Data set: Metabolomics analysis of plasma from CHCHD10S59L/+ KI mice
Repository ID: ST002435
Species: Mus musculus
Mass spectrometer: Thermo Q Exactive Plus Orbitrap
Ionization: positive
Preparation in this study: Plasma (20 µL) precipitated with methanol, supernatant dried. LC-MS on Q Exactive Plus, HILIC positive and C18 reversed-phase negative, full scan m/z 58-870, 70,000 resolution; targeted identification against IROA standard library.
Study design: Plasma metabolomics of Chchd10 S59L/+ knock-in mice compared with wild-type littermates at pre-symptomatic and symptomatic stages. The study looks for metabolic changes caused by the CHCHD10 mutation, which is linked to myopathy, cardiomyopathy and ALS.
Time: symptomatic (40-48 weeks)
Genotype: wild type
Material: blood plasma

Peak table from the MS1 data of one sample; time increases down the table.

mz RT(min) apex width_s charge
227.176 3.35 7.8e5 8 -
174.077 3.35 1.1e6 8 -
149.108 3.36 2.5e5 11 -
256.074 3.39 6.6e5 7 -
245.096 3.39 3.0e5 6 -
368.275 3.40 6.8e5 10 -
487.180 3.40 8.5e5 5 -
244.093 3.42 1.4e6 7 -
385.282 3.42 3.4e5 9 -
363.175 3.42 2.9e5 13 -
277.138 3.42 4.8e5 9 -
429.186 3.42 3.5e5 8 1
263.122 3.43 8.9e5 8 1
205.134 3.46 1.1e6 8 1
360.147 3.47 6.5e5 8 -
195.077 3.47 3.7e5 4 1
471.185 3.49 3.0e5 4 1
416.238 3.49 2.8e5 10 -
265.130 3.52 3.8e5 7 1
455.190 3.52 1.4e6 5 1
400.117 3.52 1.2e6 31 1
432.282 3.52 9.7e5 8 -
228.098 3.52 5.5e5 6 -
113.054 3.54 4.3e5 7 -
391.170 3.55 4.2e5 10 1
342.140 3.55 6.9e5 2 1
308.118 3.56 9.2e5 7 -
242.095 3.56 6.9e5 9 -
351.138 3.56 4.0e5 9 1
105.071 3.57 6.8e5 9 -
253.129 3.58 2.9e5 5 -
238.064 3.59 2.9e5 7 -
272.150 3.60 3.3e5 7 -
200.140 3.62 1.4e6 7 1
157.134 3.62 9.5e5 7 -
140.107 3.62 5.0e5 7 -
170.118 3.64 9.1e5 11 -
253.192 3.67 4.8e5 8 1
389.154 3.68 5.1e5 8 -
416.129 3.68 3.3e5 34 -
375.225 3.70 8.9e5 6 -
307.128 3.70 2.2e6 7 -
130.066 3.70 3.1e5 8 -
307.139 3.70 7.1e5 8 -
126.067 3.72 1.6e6 7 1
271.202 3.72 3.3e5 31 -
308.132 3.72 4.0e5 8 1
243.135 3.72 2.6e5 6 -
330.167 3.73 2.0e6 6 1
342.141 3.73 1.5e6 1 1
213.088 3.73 8.2e5 4 1
364.122 3.73 3.7e5 1 -
414.133 3.74 1.0e6 35 1
168.066 3.74 2.6e5 4 -
88.113 3.74 3.6e5 8 -
334.250 3.74 4.5e5 8 -
421.273 3.74 3.0e5 13 1
253.101 3.75 1.8e6 6 1
387.177 3.75 4.9e5 4 1
201.984 3.78 1.1e6 9 -
365.154 3.81 3.2e5 8 -
310.192 3.82 3.6e5 9 -
228.129 3.82 5.4e5 5 -
245.187 3.83 1.4e6 8 -
160.108 3.84 4.6e5 7 1
86.072 3.84 3.9e5 3 -
115.064 3.84 1.9e6 7 -
61.041 3.84 1.0e6 4 -
418.254 3.84 8.6e5 9 1
431.248 3.84 2.8e5 8 -
83.061 3.84 1.4e6 2 -
86.072 3.85 3.8e5 1 -
136.048 3.85 3.2e5 5 -
86.072 3.87 2.7e5 2 -
377.154 3.87 1.0e6 15 -
405.149 3.87 3.5e5 7 1
114.099 3.87 3.2e5 5 -
125.015 3.87 2.8e5 2 -
273.106 3.90 2.1e6 7 -
152.107 3.90 3.3e5 6 -
155.155 3.91 1.4e6 7 -
162.128 3.91 3.2e5 10 -
177.047 3.92 4.1e5 7 -
217.119 3.92 6.8e5 5 -
274.110 3.92 3.3e5 7 -
244.191 3.93 2.6e5 9 -
375.193 3.94 5.5e5 9 -
125.015 3.94 3.7e5 8 -
205.042 3.95 4.6e5 7 1
70.066 3.95 4.7e5 6 -
163.031 3.95 3.0e5 8 -
96.045 3.95 2.8e5 6 -
342.140 3.96 4.1e5 1 1
232.130 3.98 2.6e5 5 -
72.082 3.99 4.5e5 46 -
353.208 4.00 1.1e6 6 1
214.156 4.00 9.1e5 27 -
476.308 4.00 8.0e5 7 1
393.241 4.00 6.3e5 12 -
448.244 4.00 3.4e5 16 -
